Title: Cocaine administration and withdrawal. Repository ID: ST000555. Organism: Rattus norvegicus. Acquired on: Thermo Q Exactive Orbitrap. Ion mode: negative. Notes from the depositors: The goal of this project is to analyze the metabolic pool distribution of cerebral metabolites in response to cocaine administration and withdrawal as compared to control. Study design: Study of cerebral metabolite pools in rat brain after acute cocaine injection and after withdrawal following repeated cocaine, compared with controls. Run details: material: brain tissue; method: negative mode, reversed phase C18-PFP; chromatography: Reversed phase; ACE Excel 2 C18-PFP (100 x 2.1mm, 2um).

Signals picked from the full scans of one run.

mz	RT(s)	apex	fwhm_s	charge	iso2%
986.8	362	1.0e4	6	-	-
854.3	362	9.7e3	3	-	-
763.5	362	9.4e3	4	-	-
713.7	362	9.3e3	7	-	-
291.3	362	9.3e3	3	-	-
781.5	362	8.4e3	6	-	-
622.2	362	8.3e3	5	-	-
979.3	362	7.4e3	4	-	-
348.5	362	6.8e3	3	-	-
639.5	362	2.1e4	4	1	-
923.0	362	1.7e4	7	-	-
684.4	362	1.6e4	6	-	-
740.5	362	1.4e4	8	-	-
767.8	362	1.1e4	2	1	-
946.2	362	1.1e4	6	-	-
937.6	362	1.1e4	4	-	-
838.4	362	8.5e3	3	-	-
161.1	362	8.0e3	8	-	-
997.0	362	6.7e3	4	-	-
545.4	362	6.6e3	3	-	-
914.8	363	3.0e4	4	-	-
898.0	363	2.5e4	6	-	-
958.5	363	2.1e4	5	1	-
940.2	363	1.6e4	3	-	-
434.4	363	1.2e4	2	-	-
506.4	363	1.1e4	7	-	-
948.5	363	1.1e4	10	-	-
641.7	363	8.7e3	6	-	-
574.6	363	7.3e3	4	-	-
710.6	363	6.3e3	4	-	-
694.3	363	6.1e3	6	-	-
402.5	363	3.9e4	3	-	-
660.7	363	3.4e4	20	-	-
436.1	363	2.2e4	3	-	-
804.2	363	1.3e4	6	-	-
653.3	363	1.1e4	7	-	-
919.2	363	9.7e3	6	-	-
626.7	363	7.8e3	5	-	-
362.6	363	7.4e3	5	-	-
472.4	363	6.7e3	6	-	-
